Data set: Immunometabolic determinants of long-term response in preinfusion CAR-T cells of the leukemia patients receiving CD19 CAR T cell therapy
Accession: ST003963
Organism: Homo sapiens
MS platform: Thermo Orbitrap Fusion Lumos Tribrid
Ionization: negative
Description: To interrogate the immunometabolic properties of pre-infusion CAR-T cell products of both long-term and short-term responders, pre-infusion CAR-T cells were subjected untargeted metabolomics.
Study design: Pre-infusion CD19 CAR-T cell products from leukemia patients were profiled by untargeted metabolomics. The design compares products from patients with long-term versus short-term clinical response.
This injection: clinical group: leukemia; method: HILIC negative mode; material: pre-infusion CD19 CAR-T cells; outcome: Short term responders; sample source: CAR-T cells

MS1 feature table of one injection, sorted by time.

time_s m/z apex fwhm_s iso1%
115 116.9342 2.6e5 13 -
115 157.0507 1.2e5 306 -
115 202.1024 1.1e5 16 -
115 125.9000 1.0e5 70 -
115 202.0382 9.2e4 5 -
115 178.2929 4.9e4 4 -
115 161.9356 4.5e4 57 -
115 202.1226 3.7e4 9 -
115 200.9121 2.9e4 32 -
115 136.9421 6.5e4 54 -
116 160.9356 2.9e5 85 -
116 164.0214 6.8e4 36 -
116 238.9126 5.8e4 55 -
116 193.8804 3.3e4 25 -
117 112.9892 1.3e5 14 -
117 186.9335 7.6e4 50 -
117 288.0130 1.1e5 198 -
117 138.9439 7.0e4 48 -
117 265.9468 6.3e4 62 -
117 137.9456 3.4e4 6 -
117 210.9309 2.8e4 6 -
118 202.0484 7.6e4 5 -
118 235.8701 4.4e4 28 -
119 139.9381 3.1e5 44 -
119 112.9991 3.0e5 20 -
119 89.8135 4.0e4 5 -
119 202.0239 3.0e4 4 -
119 195.9064 3.0e4 9 -
119 138.9408 1.1e5 66 -
119 114.9492 1.1e5 111 -
119 178.2917 5.3e4 5 -
119 146.9083 4.0e4 63 -
119 205.2069 3.3e4 13 -
119 195.8756 2.9e4 6 -
119 171.9579 2.9e4 21 -
120 130.9573 3.6e4 61 -
120 305.9867 3.6e4 128 -
120 236.9531 3.3e4 48 -
120 162.9560 8.1e4 48 -
120 232.9792 3.7e4 52 -
120 116.9724 3.4e4 48 -
120 109.9996 2.8e4 72 -
121 136.9484 2.0e5 74 -
121 201.9866 3.1e4 30 -
121 202.1164 3.3e4 22 -
121 93.0346 2.9e4 44 -
122 156.9985 5.0e4 103 -
122 272.8832 3.2e4 21 -
122 116.0098 6.6e4 5 -
124 109.9421 3.0e5 40 -
124 287.9754 8.1e4 68 -
124 202.0518 4.5e4 4 -
124 116.9342 2.9e5 2 -
124 112.9900 1.4e5 18 -
124 118.9269 1.2e5 71 -
124 193.0508 2.8e4 111 -
125 202.0962 1.7e5 12 -
125 202.0574 1.4e5 16 -
125 129.0306 1.2e5 199 -
125 161.0105 7.6e4 150 -
125 202.0427 7.4e4 9 -
125 202.1120 5.3e4 5 -
125 85.0066 4.1e4 13 -
125 71.9997 3.1e4 177 -
125 150.0561 2.9e4 35 -
125 135.9389 3.3e4 6 -
126 116.9343 2.5e5 4 -
126 149.0610 2.8e4 45 -
127 116.0098 5.0e4 7 -
128 98.0247 1.7e5 17 -
128 147.9465 9.7e4 128 -
128 202.4755 6.6e4 7 -
128 314.9280 3.2e4 73 -
130 93.0094 3.0e5 7 -
130 112.9888 1.3e5 3 -
130 202.0460 8.1e4 5 -
130 135.9508 6.8e4 26 -
130 158.9454 5.3e4 4 -
130 85.0063 4.1e4 19 -
131 243.1599 5.5e4 45 -
131 199.0622 2.8e4 9 -
132 112.9811 4.9e4 6 -
132 130.0591 3.4e4 51 -
132 215.0417 3.1e4 13 -
133 116.9342 2.7e5 5 -
133 179.0381 2.3e5 15 -
133 112.9827 4.7e4 6 -
133 89.8136 4.5e4 17 -
133 93.0094 3.1e5 6 5
133 123.9021 2.6e5 13 -
133 202.0612 2.3e5 23 -
133 201.6837 1.2e5 12 -
133 199.0219 3.6e4 24 -
134 203.9727 4.0e4 201 -
134 134.8652 3.3e4 14 -
135 116.0098 5.4e4 4 -
135 103.9567 4.0e4 111 -
136 116.9342 2.7e5 4 -
136 139.0400 3.5e4 40 -
136 113.9943 1.0e5 7 -
